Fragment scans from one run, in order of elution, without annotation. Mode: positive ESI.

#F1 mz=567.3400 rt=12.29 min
145.065 , 67 | 159.150 , 100 | 221.088 , 64 |
270.933 , 76 | 379.255 , 79 | 437.003 , 79 |
467.088 , 64 | 493.284 , 81 | 511.904 , 69 |
561.903 , 79

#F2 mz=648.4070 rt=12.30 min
144.087 , 7 | 365.058 , 5 | 405.872 , 6 |
448.905 , 15 | 542.994 , 7 | 572.912 , 5 |
612.407 , 9 | 612.430 , 10 | 612.924 , 6 |
648.410 , 100

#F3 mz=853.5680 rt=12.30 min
269.157 , 3 | 366.257 , 2 | 410.294 , 2 |
420.244 , 3 | 583.195 , 2 | 617.477 , 2 |
696.042 , 3 | 794.503 , 2 | 820.978 , 2 |
853.566 , 100

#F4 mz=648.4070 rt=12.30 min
321.220 , 100 | 324.140 , 47 | 331.935 , 67 |
397.220 , 49 | 398.207 , 87 | 518.310 , 43 |
578.324 , 47 | 612.398 , 87 | 619.388 , 44 |
626.075 , 69

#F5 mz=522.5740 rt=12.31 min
80.950 , 53 | 91.053 , 51 | 135.127 , 86 |
152.097 , 47 | 279.200 , 100 | 291.160 , 58 |
342.218 , 47 | 397.214 , 70 | 435.354 , 96 |
477.318 , 70

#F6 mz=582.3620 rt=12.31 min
206.151 , 66 | 218.195 , 50 | 225.074 , 80 |
277.153 , 62 | 349.217 , 62 | 409.437 , 54 |
425.489 , 60 | 481.303 , 72 | 533.682 , 100 |
574.138 , 58

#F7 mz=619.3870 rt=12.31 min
349.177 , 4 | 352.989 , 3 | 359.209 , 4 |
373.992 , 8 | 415.930 , 6 | 440.777 , 3 |
583.396 , 6 | 591.382 , 8 | 601.390 , 5 |
619.396 , 100

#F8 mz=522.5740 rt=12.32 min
213.125 , 69 | 244.105 , 73 | 297.221 , 80 |
396.238 , 67 | 435.208 , 87 | 463.978 , 100 |
466.085 , 87 | 481.342 , 62 | 482.315 , 80 |
512.800 , 73

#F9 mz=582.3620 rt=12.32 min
113.059 , 63 | 117.095 , 81 | 247.116 , 42 |
317.181 , 44 | 429.311 , 42 | 466.888 , 42 |
474.882 , 65 | 541.177 , 100 | 543.347 , 42 |
565.392 , 45

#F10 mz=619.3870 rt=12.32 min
117.097 , 90 | 172.138 , 49 | 249.182 , 45 |
341.167 , 49 | 341.189 , 100 | 358.123 , 65 |
395.138 , 51 | 526.851 , 70 | 547.962 , 46 |
567.143 , 44

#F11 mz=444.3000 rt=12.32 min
175.016 , 100 | 176.021 , 11 | 232.983 , 1 |
279.228 , 1 | 345.179 , 2 | 349.299 , 1 |
356.328 , 2 | 369.114 , 4 | 398.338 , 1 |
403.307 , 1

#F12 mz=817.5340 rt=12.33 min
401.996 , 6 | 604.469 , 3 | 613.480 , 2 |
618.794 , 2 | 747.466 , 4 | 749.540 , 3 |
749.974 , 4 | 750.546 , 2 | 763.953 , 2 |
817.539 , 100

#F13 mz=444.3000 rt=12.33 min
175.016 , 100 | 175.023 , 34 | 206.056 , 4 |
241.135 , 4 | 270.250 , 3 | 341.022 , 3 |
377.200 , 6 | 385.134 , 6 | 403.319 , 5 |
436.229 , 4

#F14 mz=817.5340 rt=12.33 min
263.189 , 3 | 445.407 , 2 | 476.074 , 2 |
623.114 , 2 | 629.392 , 1 | 638.620 , 1 |
680.157 , 2 | 732.607 , 2 | 743.994 , 2 |
817.539 , 100

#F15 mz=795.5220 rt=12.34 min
146.107 , 1 | 226.952 , 1 | 467.218 , 1 |
480.136 , 1 | 524.875 , 5 | 588.615 , 2 |
593.149 , 1 | 737.989 , 1 | 761.418 , 1 |
795.530 , 100

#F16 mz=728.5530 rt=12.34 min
89.066 , 68 | 133.089 , 57 | 313.309 , 87 |
445.391 , 53 | 485.314 , 60 | 530.637 , 60 |
661.501 , 100 | 682.488 , 51 | 693.392 , 91 |
701.111 , 55

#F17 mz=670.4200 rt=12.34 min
257.258 , 84 | 289.177 , 71 | 397.161 , 51 |
436.941 , 78 | 522.247 , 100 | 527.361 , 44 |
557.037 , 60 | 570.516 , 44 | 612.871 , 80 |
629.452 , 71

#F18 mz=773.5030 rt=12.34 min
117.097 , 1 | 153.103 , 2 | 178.122 , 4 |
402.391 , 1 | 512.332 , 1 | 621.200 , 1 |
705.522 , 2 | 706.538 , 1 | 766.119 , 2 |
773.510 , 100

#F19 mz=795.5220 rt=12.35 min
117.093 , 2 | 131.079 , 2 | 133.977 , 2 |
291.229 , 2 | 508.548 , 2 | 593.470 , 2 |
597.890 , 3 | 663.460 , 2 | 678.661 , 2 |
795.526 , 100

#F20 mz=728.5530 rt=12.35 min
89.069 , 100 | 113.130 , 53 | 450.748 , 78 |
460.291 , 100 | 483.392 , 43 | 627.164 , 50 |
670.284 , 72 | 683.555 , 75 | 687.888 , 43 |
694.437 , 50

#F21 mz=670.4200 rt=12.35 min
175.139 , 56 | 185.042 , 54 | 205.143 , 96 |
299.088 , 61 | 384.261 , 100 | 385.265 , 63 |
483.407 , 84 | 612.409 , 88 | 613.177 , 61 |
635.942 , 93

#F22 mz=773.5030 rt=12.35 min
117.090 , 2 | 229.122 , 2 | 360.208 , 2 |
455.055 , 2 | 570.502 , 2 | 588.299 , 2 |
738.222 , 2 | 750.476 , 2 | 759.069 , 2 |
773.513 , 100

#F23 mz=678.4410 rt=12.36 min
163.038 , 24 | 208.111 , 24 | 275.231 , 24 |
593.409 , 40 | 606.523 , 26 | 623.367 , 23 |
633.356 , 21 | 635.736 , 21 | 648.420 , 23 |
650.431 , 100

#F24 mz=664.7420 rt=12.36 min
137.058 , 49 | 175.143 , 43 | 175.154 , 29 |
523.472 , 100 | 539.826 , 28 | 560.857 , 68 |
591.300 , 32 | 637.041 , 38 | 655.196 , 29 |
661.776 , 41

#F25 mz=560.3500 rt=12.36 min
117.101 , 38 | 127.114 , 47 | 146.071 , 29 |
201.064 , 28 | 249.107 , 28 | 504.744 , 28 |
521.287 , 32 | 538.338 , 35 | 538.359 , 100 |
539.331 , 29

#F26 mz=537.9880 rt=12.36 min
245.036 , 45 | 247.244 , 53 | 256.269 , 45 |
393.206 , 65 | 429.299 , 100 | 479.279 , 51 |
487.830 , 82 | 494.420 , 47 | 522.451 , 49 |
536.257 , 57

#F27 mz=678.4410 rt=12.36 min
89.065 , 68 | 242.016 , 61 | 451.296 , 57 |
517.490 , 64 | 548.367 , 59 | 563.368 , 82 |
571.474 , 84 | 621.918 , 88 | 671.436 , 100 |
672.717 , 59

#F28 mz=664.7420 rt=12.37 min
276.078 , 37 | 376.732 , 45 | 496.276 , 37 |
523.443 , 58 | 523.474 , 100 | 560.375 , 40 |
576.324 , 37 | 616.151 , 36 | 623.440 , 45 |
653.863 , 51

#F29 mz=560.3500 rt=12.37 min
89.066 , 48 | 158.091 , 100 | 171.068 , 79 |
201.097 , 43 | 216.130 , 49 | 319.120 , 89 |
386.064 , 44 | 476.290 , 44 | 520.347 , 44 |
521.051 , 46

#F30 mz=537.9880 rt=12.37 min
162.996 , 63 | 186.002 , 61 | 229.077 , 84 |
281.295 , 55 | 414.809 , 49 | 464.961 , 47 |
471.243 , 100 | 493.382 , 55 | 498.209 , 69 |
532.384 , 78

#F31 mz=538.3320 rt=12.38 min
225.167 , 44 | 268.017 , 45 | 327.011 , 53 |
356.763 , 75 | 425.766 , 51 | 437.264 , 49 |
471.254 , 78 | 479.297 , 51 | 497.329 , 69 |
501.071 , 100

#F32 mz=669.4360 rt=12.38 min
113.129 , 63 | 171.104 , 67 | 255.164 , 100 |
370.800 , 55 | 413.226 , 50 | 482.415 , 55 |
625.965 , 58 | 633.437 , 53 | 651.456 , 88 |
655.385 , 62

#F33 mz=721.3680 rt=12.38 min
89.055 , 2 | 258.819 , 1 | 283.154 , 1 |
318.314 , 1 | 377.207 , 3 | 388.294 , 3 |
454.108 , 2 | 603.080 , 1 | 603.553 , 3 |
721.376 , 100

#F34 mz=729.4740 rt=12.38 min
445.071 , 3 | 478.890 , 2 | 596.805 , 2 |
635.499 , 4 | 640.433 , 2 | 644.602 , 2 |
645.311 , 5 | 648.011 , 2 | 690.231 , 2 |
729.480 , 100

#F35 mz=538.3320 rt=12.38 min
99.088 , 69 | 175.105 , 76 | 201.124 , 52 |
256.091 , 85 | 259.177 , 70 | 283.189 , 48 |
380.321 , 46 | 401.241 , 52 | 471.234 , 100 |
492.402 , 93

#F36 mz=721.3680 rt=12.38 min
117.088 , 3 | 158.104 , 5 | 442.308 , 3 |
465.269 , 2 | 475.305 , 2 | 606.126 , 2 |
617.890 , 2 | 647.034 , 3 | 680.476 , 4 |
721.375 , 100

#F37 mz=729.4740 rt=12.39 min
190.089 , 2 | 224.083 , 3 | 263.206 , 2 |
366.208 , 3 | 509.275 , 2 | 553.662 , 3 |
561.313 , 3 | 643.907 , 2 | 644.489 , 4 |
729.478 , 100

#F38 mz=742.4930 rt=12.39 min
173.150 , 39 | 188.104 , 100 | 243.167 , 42 |
489.207 , 78 | 496.163 , 43 | 669.395 , 50 |
669.920 , 39 | 675.062 , 57 | 688.279 , 58 |
714.443 , 88

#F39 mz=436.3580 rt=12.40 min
73.074 , 90 | 89.062 , 83 | 195.117 , 45 |
213.130 , 43 | 281.168 , 41 | 354.250 , 41 |
391.215 , 38 | 395.237 , 41 | 397.195 , 58 |
420.373 , 100

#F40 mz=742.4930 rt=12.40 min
239.241 , 27 | 249.170 , 22 | 310.196 , 21 |
403.161 , 31 | 444.218 , 23 | 606.381 , 31 |
640.926 , 100 | 661.029 , 21 | 663.483 , 29 |
670.389 , 23

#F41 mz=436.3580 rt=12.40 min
89.060 , 39 | 109.100 , 24 | 133.081 , 29 |
140.069 , 23 | 173.137 , 23 | 255.086 , 22 |
392.275 , 34 | 395.229 , 33 | 397.200 , 100 |
397.210 , 41

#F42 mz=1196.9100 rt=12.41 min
117.091 , 100 | 233.165 , 40 | 291.214 , 46 |
407.301 , 30 | 465.347 , 31 | 648.211 , 43 |
941.623 , 40 | 1179.876 , 63 | 1180.874 , 60 |
1187.788 , 31

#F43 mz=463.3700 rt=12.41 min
158.994 , 12 | 171.000 , 12 | 183.074 , 8 |
214.178 , 34 | 214.190 , 12 | 227.058 , 10 |
341.201 , 100 | 342.203 , 9 | 423.262 , 21 |
428.381 , 8

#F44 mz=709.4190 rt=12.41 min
312.323 , 1 | 357.173 , 1 | 405.073 , 1 |
411.370 , 1 | 445.280 , 1 | 566.378 , 1 |
608.311 , 1 | 610.475 , 1 | 702.276 , 1 |
709.430 , 100

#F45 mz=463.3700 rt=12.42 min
173.007 , 8 | 185.013 , 10 | 185.022 , 9 |
214.180 , 76 | 214.192 , 15 | 283.121 , 8 |
329.253 , 9 | 341.200 , 100 | 382.350 , 9 |
423.275 , 10

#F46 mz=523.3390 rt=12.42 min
209.157 , 44 | 296.223 , 100 | 313.278 , 36 |
387.185 , 57 | 403.235 , 49 | 409.320 , 49 |
464.371 , 39 | 482.350 , 52 | 483.354 , 99 |
488.370 , 71

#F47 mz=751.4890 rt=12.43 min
175.047 , 2 | 239.155 , 2 | 352.333 , 1 |
433.979 , 1 | 440.066 , 1 | 548.098 , 1 |
624.529 , 3 | 628.716 , 1 | 706.508 , 1 |
751.494 , 100

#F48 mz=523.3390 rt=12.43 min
114.057 , 45 | 125.138 , 59 | 163.078 , 56 |
201.087 , 37 | 226.946 , 41 | 356.002 , 28 |
366.061 , 29 | 389.377 , 42 | 415.277 , 100 |
491.290 , 40

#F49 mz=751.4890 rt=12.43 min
166.125 , 1 | 404.838 , 1 | 439.202 , 1 |
571.962 , 1 | 613.576 , 2 | 705.283 , 2 |
706.469 , 3 | 711.483 , 1 | 715.403 , 1 |
751.494 , 100

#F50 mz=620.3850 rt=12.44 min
87.087 , 73 | 117.093 , 100 | 238.101 , 79 |
246.115 , 48 | 251.186 , 75 | 291.221 , 47 |
365.178 , 75 | 439.223 , 52 | 453.128 , 79 |
564.422 , 66

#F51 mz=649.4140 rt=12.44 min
184.074 , 15 | 208.138 , 12 | 226.167 , 20 |
267.096 , 11 | 358.181 , 11 | 367.228 , 14 |
517.333 , 15 | 565.366 , 16 | 606.381 , 14 |
649.410 , 100

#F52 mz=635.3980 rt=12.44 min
117.093 , 7 | 211.014 , 6 | 252.882 , 5 |
309.203 , 8 | 415.125 , 5 | 421.919 , 5 |
465.329 , 4 | 508.265 , 4 | 560.285 , 6 |
635.406 , 100

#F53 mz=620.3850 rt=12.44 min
115.078 , 78 | 117.093 , 100 | 175.952 , 52 |
238.072 , 67 | 323.304 , 56 | 357.155 , 59 |
360.182 , 82 | 396.291 , 91 | 463.340 , 82 |
591.896 , 67

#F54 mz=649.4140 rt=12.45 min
115.075 , 47 | 192.939 , 47 | 235.025 , 45 |
245.072 , 47 | 319.278 , 66 | 491.330 , 74 |
533.936 , 53 | 614.498 , 49 | 631.389 , 47 |
633.405 , 100

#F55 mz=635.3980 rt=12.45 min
115.076 , 3 | 131.012 , 3 | 305.264 , 4 |
339.207 , 3 | 507.316 , 3 | 592.039 , 3 |
592.396 , 8 | 599.317 , 3 | 608.409 , 4 |
635.407 , 100

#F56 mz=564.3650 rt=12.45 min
101.057 , 50 | 211.096 , 67 | 295.198 , 23 |
441.786 , 24 | 441.800 , 45 | 441.814 , 45 |
442.794 , 44 | 518.145 , 47 | 523.342 , 34 |
564.368 , 100

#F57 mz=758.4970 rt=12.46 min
121.106 , 7 | 267.120 , 5 | 547.328 , 5 |
565.278 , 8 | 669.971 , 7 | 714.135 , 5 |
714.447 , 4 | 730.009 , 6 | 736.955 , 6 |
758.507 , 100

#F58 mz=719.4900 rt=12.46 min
133.089 , 24 | 177.112 , 21 | 231.120 , 22 |
415.292 , 25 | 437.200 , 28 | 578.516 , 24 |
623.324 , 20 | 630.495 , 20 | 636.971 , 33 |
719.486 , 100

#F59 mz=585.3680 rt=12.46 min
158.095 , 26 | 177.116 , 25 | 253.117 , 51 |
401.264 , 26 | 423.782 , 34 | 428.253 , 24 |
442.328 , 29 | 549.517 , 32 | 562.376 , 100 |
585.359 , 53

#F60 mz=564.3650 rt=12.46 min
83.091 , 43 | 101.069 , 20 | 105.003 , 23 |
159.091 , 25 | 197.116 , 27 | 355.279 , 22 |
374.336 , 22 | 412.781 , 22 | 431.740 , 32 |
441.810 , 100

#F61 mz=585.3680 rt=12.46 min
133.087 , 56 | 222.149 , 40 | 271.177 , 41 |
280.944 , 44 | 313.189 , 50 | 317.201 , 60 |
381.150 , 46 | 395.748 , 47 | 534.895 , 100 |
556.871 , 44

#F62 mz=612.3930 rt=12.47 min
611.910 , 1 | 612.412 , 100

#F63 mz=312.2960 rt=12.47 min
83.052 , 1 | 88.076 , 2 | 88.080 , 4 |
102.089 , 2 | 116.108 , 2 | 136.123 , 1 |
158.158 , 4 | 256.264 , 100 | 257.266 , 14 |
268.273 , 2

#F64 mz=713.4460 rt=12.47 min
89.068 , 4 | 417.981 , 6 | 438.783 , 4 |
545.309 , 6 | 562.231 , 5 | 597.126 , 4 |
632.996 , 6 | 656.236 , 5 | 669.436 , 5 |
713.452 , 100

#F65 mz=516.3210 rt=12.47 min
182.088 , 41 | 189.020 , 43 | 328.260 , 49 |
335.202 , 67 | 343.220 , 64 | 468.970 , 67 |
475.295 , 100 | 475.403 , 59 | 481.382 , 77 |
496.343 , 51

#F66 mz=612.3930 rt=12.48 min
611.902 , 2 | 612.411 , 100

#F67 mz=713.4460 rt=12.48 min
115.077 , 6 | 139.075 , 3 | 145.103 , 12 |
333.194 , 4 | 415.782 , 8 | 463.311 , 5 |
466.291 , 3 | 487.994 , 4 | 509.205 , 5 |
713.448 , 100

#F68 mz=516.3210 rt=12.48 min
202.917 , 33 | 218.069 , 100 | 273.063 , 49 |
431.114 , 79 | 452.407 , 34 | 464.096 , 67 |
475.271 , 34 | 475.316 , 58 | 495.329 , 47 |
502.853 , 36

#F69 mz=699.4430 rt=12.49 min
133.088 , 3 | 201.110 , 3 | 303.153 , 3 |
414.119 , 2 | 511.012 , 3 | 599.411 , 2 |
662.397 , 3 | 682.366 , 3 | 690.423 , 3 |
699.451 , 100

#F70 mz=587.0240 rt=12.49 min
221.027 , 75 | 247.047 , 90 | 305.099 , 73 |
311.238 , 68 | 357.326 , 90 | 375.322 , 73 |
526.817 , 78 | 531.278 , 100 | 547.294 , 73 |
547.529 , 75

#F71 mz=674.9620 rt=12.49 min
131.066 , 33 | 131.071 , 100 | 157.124 , 66 |
175.134 , 52 | 178.120 , 38 | 186.124 , 36 |
496.747 , 45 | 537.260 , 39 | 551.945 , 35 |
630.406 , 38

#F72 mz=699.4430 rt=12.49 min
297.275 , 2 | 424.930 , 2 | 483.396 , 2 |
565.780 , 2 | 625.530 , 3 | 631.469 , 2 |
651.090 , 2 | 658.462 , 2 | 663.463 , 3 |
699.453 , 100

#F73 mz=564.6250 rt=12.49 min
59.052 , 39 | 142.091 , 88 | 287.212 , 52 |
441.233 , 41 | 441.804 , 100 | 442.799 , 41 |
468.132 , 44 | 483.805 , 45 | 493.848 , 53 |
509.261 , 64

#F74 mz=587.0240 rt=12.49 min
115.075 , 26 | 137.056 , 26 | 198.223 , 28 |
221.077 , 45 | 239.046 , 100 | 250.140 , 29 |
282.177 , 27 | 305.203 , 38 | 484.223 , 32 |
565.362 , 32

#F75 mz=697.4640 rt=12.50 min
196.135 , 54 | 312.864 , 39 | 410.253 , 43 |
447.164 , 67 | 461.300 , 51 | 510.821 , 81 |
514.383 , 44 | 579.406 , 60 | 605.364 , 47 |
697.459 , 100

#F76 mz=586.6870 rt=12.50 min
118.975 , 34 | 124.088 , 57 | 130.117 , 28 |
255.081 , 28 | 275.241 , 24 | 302.211 , 100 |
327.002 , 29 | 480.852 , 38 | 537.348 , 53 |
543.292 , 30

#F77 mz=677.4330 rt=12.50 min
193.199 , 3 | 254.145 , 4 | 313.281 , 3 |
359.910 , 3 | 417.246 , 4 | 529.275 , 3 |
535.837 , 3 | 542.808 , 3 | 637.405 , 3 |
677.438 , 100

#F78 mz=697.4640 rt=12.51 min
117.056 , 69 | 229.166 , 64 | 244.173 , 87 |
270.169 , 73 | 311.305 , 100 | 359.234 , 53 |
440.259 , 52 | 547.848 , 55 | 583.385 , 87 |
614.436 , 59

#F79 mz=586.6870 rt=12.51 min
242.727 , 67 | 292.175 , 60 | 309.184 , 89 |
438.242 , 58 | 468.155 , 58 | 470.349 , 76 |
499.278 , 58 | 542.437 , 80 | 545.374 , 100 |
551.436 , 89

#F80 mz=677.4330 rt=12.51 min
59.050 , 2 | 97.073 , 6 | 442.415 , 3 |
478.132 , 2 | 511.420 , 2 | 636.228 , 3 |
641.427 , 2 | 644.344 , 3 | 655.363 , 2 |
677.438 , 100

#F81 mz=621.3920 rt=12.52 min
205.053 , 15 | 323.182 , 10 | 357.180 , 16 |
440.260 , 11 | 467.753 , 19 | 576.386 , 9 |
581.292 , 9 | 599.578 , 20 | 602.843 , 10 |
621.388 , 100

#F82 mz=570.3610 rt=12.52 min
239.024 , 25 | 255.189 , 37 | 267.184 , 25 |
276.103 , 23 | 470.357 , 48 | 485.997 , 100 |
524.354 , 38 | 533.441 , 27 | 538.322 , 21 |
567.346 , 40

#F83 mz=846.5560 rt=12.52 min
173.135 , 2 | 241.114 , 2 | 290.131 , 2 |
342.150 , 7 | 415.195 , 2 | 530.944 , 3 |
552.426 , 2 | 803.506 , 3 | 830.145 , 3 |
846.556 , 100

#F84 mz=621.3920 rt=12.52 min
100.110 , 2 | 242.861 , 3 | 254.312 , 5 |
291.871 , 2 | 454.393 , 2 | 474.393 , 4 |
579.014 , 5 | 585.430 , 3 | 602.379 , 3 |
621.401 , 100

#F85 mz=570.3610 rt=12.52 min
107.976 , 29 | 108.085 , 29 | 108.094 , 32 |
133.090 , 84 | 232.119 , 30 | 327.209 , 25 |
351.219 , 35 | 530.521 , 26 | 555.320 , 38 |
570.361 , 100

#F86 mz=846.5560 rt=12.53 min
87.043 , 2 | 253.151 , 2 | 263.196 , 4 |
397.270 , 2 | 537.659 , 2 | 739.822 , 2 |
752.441 , 2 | 825.501 , 4 | 839.896 , 2 |
846.557 , 100

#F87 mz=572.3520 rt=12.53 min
193.159 , 49 | 233.107 , 77 | 233.116 , 100 |
299.203 , 37 | 321.270 , 41 | 403.246 , 84 |
408.237 , 52 | 454.022 , 37 | 462.316 , 33 |
463.195 , 42

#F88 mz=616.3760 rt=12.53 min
249.143 , 7 | 272.100 , 7 | 361.110 , 8 |
379.101 , 7 | 479.261 , 11 | 485.298 , 7 |
495.408 , 8 | 527.136 , 12 | 533.295 , 8 |
616.382 , 100

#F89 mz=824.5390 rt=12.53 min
175.128 , 4 | 179.117 , 4 | 265.095 , 3 |
610.624 , 12 | 650.599 , 3 | 711.325 , 9 |
736.462 , 4 | 783.968 , 3 | 791.027 , 5 |
824.548 , 100

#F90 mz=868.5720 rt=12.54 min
130.041 , 2 | 401.759 , 2 | 420.740 , 3 |
523.389 , 2 | 621.383 , 3 | 700.127 , 3 |
792.846 , 3 | 810.503 , 3 | 822.425 , 3 |
868.567 , 100

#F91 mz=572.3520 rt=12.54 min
101.060 , 42 | 101.069 , 52 | 170.074 , 42 |
175.034 , 48 | 233.074 , 70 | 233.103 , 40 |
233.128 , 100 | 289.094 , 57 | 357.137 , 45 |
535.414 , 40

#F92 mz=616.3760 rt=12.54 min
339.225 , 28 | 367.135 , 36 | 376.192 , 55 |
389.249 , 43 | 479.264 , 39 | 556.438 , 32 |
574.447 , 32 | 575.495 , 30 | 579.682 , 39 |
616.375 , 100

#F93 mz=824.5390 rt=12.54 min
274.181 , 4 | 361.148 , 4 | 486.424 , 4 |
515.686 , 3 | 550.371 , 3 | 576.374 , 3 |
693.983 , 8 | 700.949 , 3 | 797.181 , 3 |
824.540 , 100

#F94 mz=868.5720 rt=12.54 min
209.079 , 2 | 489.210 , 4 | 521.320 , 2 |
553.392 , 2 | 583.363 , 2 | 735.491 , 3 |
764.118 , 2 | 809.419 , 3 | 838.488 , 3 |
868.569 , 100

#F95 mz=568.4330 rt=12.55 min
138.087 , 32 | 138.097 , 60 | 139.093 , 30 |
156.102 , 25 | 156.111 , 27 | 238.183 , 100 |
256.193 , 33 | 312.220 , 52 | 314.275 , 31 |
550.459 , 24

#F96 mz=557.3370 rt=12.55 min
137.058 , 60 | 151.048 , 60 | 194.085 , 94 |
248.114 , 69 | 273.040 , 77 | 317.140 , 80 |
354.213 , 57 | 457.928 , 83 | 475.361 , 74 |
478.345 , 100

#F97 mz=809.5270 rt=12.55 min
175.134 , 4 | 194.112 , 6 | 427.314 , 7 |
581.281 , 4 | 621.960 , 4 | 692.372 , 3 |
710.444 , 4 | 721.404 , 4 | 729.041 , 4 |
809.535 , 100

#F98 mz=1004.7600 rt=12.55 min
157.128 , 12 | 175.127 , 6 | 331.243 , 6 |
588.096 , 6 | 653.341 , 7 | 825.217 , 9 |
850.233 , 7 | 948.162 , 7 | 987.708 , 12 |
1004.750 , 100

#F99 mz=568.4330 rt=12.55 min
110.097 , 17 | 138.093 , 62 | 156.102 , 27 |
225.130 , 15 | 238.182 , 100 | 256.190 , 26 |
313.276 , 16 | 429.265 , 14 | 550.444 , 46 |
551.449 , 31

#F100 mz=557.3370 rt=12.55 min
245.249 , 44 | 321.180 , 100 | 348.245 , 34 |
355.147 , 66 | 405.439 , 39 | 422.066 , 31 |
424.373 , 46 | 465.030 , 50 | 496.319 , 40 |
516.329 , 31

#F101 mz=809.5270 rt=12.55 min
73.080 , 5 | 211.152 , 7 | 253.149 , 3 |
475.100 , 4 | 475.804 , 5 | 526.425 , 4 |
627.089 , 12 | 722.453 , 4 | 745.807 , 4 |
809.534 , 100

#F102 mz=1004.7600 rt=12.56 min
117.088 , 10 | 123.933 , 5 | 157.124 , 5 |
157.134 , 4 | 174.124 , 6 | 233.177 , 5 |
523.402 , 9 | 866.992 , 5 | 969.252 , 5 |
1004.755 , 100

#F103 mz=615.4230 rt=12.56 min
120.054 , 75 | 175.134 , 60 | 326.227 , 100 |
338.053 , 63 | 361.139 , 46 | 416.889 , 58 |
445.057 , 75 | 499.331 , 52 | 562.378 , 65 |
598.374 , 52

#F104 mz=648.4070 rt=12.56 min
175.136 , 60 | 233.177 , 46 | 336.989 , 35 |
353.083 , 40 | 387.226 , 43 | 526.583 , 39 |
568.872 , 43 | 585.301 , 37 | 621.451 , 100 |
626.633 , 48

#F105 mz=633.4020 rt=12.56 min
89.065 , 4 | 131.105 , 4 | 133.091 , 5 |
243.165 , 5 | 413.291 , 4 | 472.438 , 6 |
548.836 , 5 | 575.815 , 4 | 611.425 , 14 |
633.410 , 100

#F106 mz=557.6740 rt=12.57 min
178.115 , 57 | 280.109 , 93 | 311.125 , 100 |
331.173 , 57 | 367.193 , 64 | 472.710 , 64 |
487.466 , 55 | 506.445 , 70 | 521.609 , 52 |
541.387 , 64

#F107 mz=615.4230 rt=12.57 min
89.069 , 100 | 96.928 , 77 | 397.075 , 67 |
406.092 , 77 | 406.238 , 72 | 430.234 , 72 |
510.821 , 77 | 545.379 , 98 | 597.397 , 88 |
598.282 , 72

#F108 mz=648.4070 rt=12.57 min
175.132 , 61 | 199.079 , 65 | 203.143 , 41 |
277.145 , 70 | 429.786 , 42 | 568.480 , 45 |
597.337 , 100 | 608.337 , 44 | 631.761 , 52 |
637.731 , 51

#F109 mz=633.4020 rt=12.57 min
171.120 , 58 | 291.090 , 39 | 386.323 , 42 |
433.214 , 47 | 435.367 , 50 | 448.071 , 55 |
519.293 , 61 | 563.117 , 46 | 583.344 , 46 |
585.698 , 100

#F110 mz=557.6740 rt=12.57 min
259.172 , 60 | 265.164 , 56 | 279.092 , 90 |
287.033 , 92 | 342.785 , 56 | 371.243 , 100 |
373.096 , 74 | 478.323 , 56 | 512.317 , 56 |
512.432 , 58

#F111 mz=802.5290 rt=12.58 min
409.326 , 2 | 510.486 , 2 | 529.704 , 2 |
530.051 , 3 | 574.281 , 3 | 661.729 , 2 |
733.398 , 2 | 743.470 , 2 | 763.143 , 2 |
802.530 , 100

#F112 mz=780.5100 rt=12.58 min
147.118 , 4 | 281.194 , 3 | 642.412 , 3 |
674.263 , 6 | 714.493 , 5 | 722.938 , 3 |
752.549 , 6 | 761.162 , 3 | 762.173 , 3 |
780.514 , 100

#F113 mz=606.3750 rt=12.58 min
117.089 , 45 | 135.116 , 49 | 207.067 , 51 |
245.076 , 43 | 272.203 , 55 | 367.266 , 55 |
478.306 , 59 | 544.366 , 45 | 565.426 , 45 |
586.699 , 100

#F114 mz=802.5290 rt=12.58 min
175.138 , 2 | 243.953 , 2 | 302.716 , 2 |
327.168 , 3 | 352.006 , 1 | 550.210 , 2 |
715.918 , 2 | 774.495 , 2 | 775.461 , 3 |
802.534 , 100

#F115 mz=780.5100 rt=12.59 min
108.924 , 4 | 368.755 , 5 | 389.255 , 5 |
457.273 , 4 | 607.224 , 6 | 609.381 , 10 |
634.399 , 5 | 668.072 , 5 | 766.799 , 4 |
780.512 , 100

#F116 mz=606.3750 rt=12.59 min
117.097 , 69 | 157.165 , 85 | 172.114 , 62 |
291.127 , 71 | 361.240 , 55 | 407.029 , 58 |
420.315 , 95 | 438.251 , 78 | 460.874 , 51 |
491.378 , 100

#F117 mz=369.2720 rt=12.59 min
124.038 , 51 | 125.030 , 96 | 137.130 , 55 |
160.090 , 100 | 211.102 , 91 | 220.145 , 66 |
235.127 , 76 | 281.084 , 55 | 288.165 , 94 |
307.184 , 53

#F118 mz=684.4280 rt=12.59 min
175.097 , 8 | 217.126 , 5 | 242.058 , 6 |
547.371 , 5 | 598.327 , 5 | 625.366 , 5 |
648.639 , 8 | 666.666 , 5 | 667.485 , 5 |
684.422 , 100

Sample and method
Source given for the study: cover crops
Preparation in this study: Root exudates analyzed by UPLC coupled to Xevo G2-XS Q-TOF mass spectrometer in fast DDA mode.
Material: root exudate
Dataset: CoverCrop RootExudates LCMS/MS DDA
MassIVE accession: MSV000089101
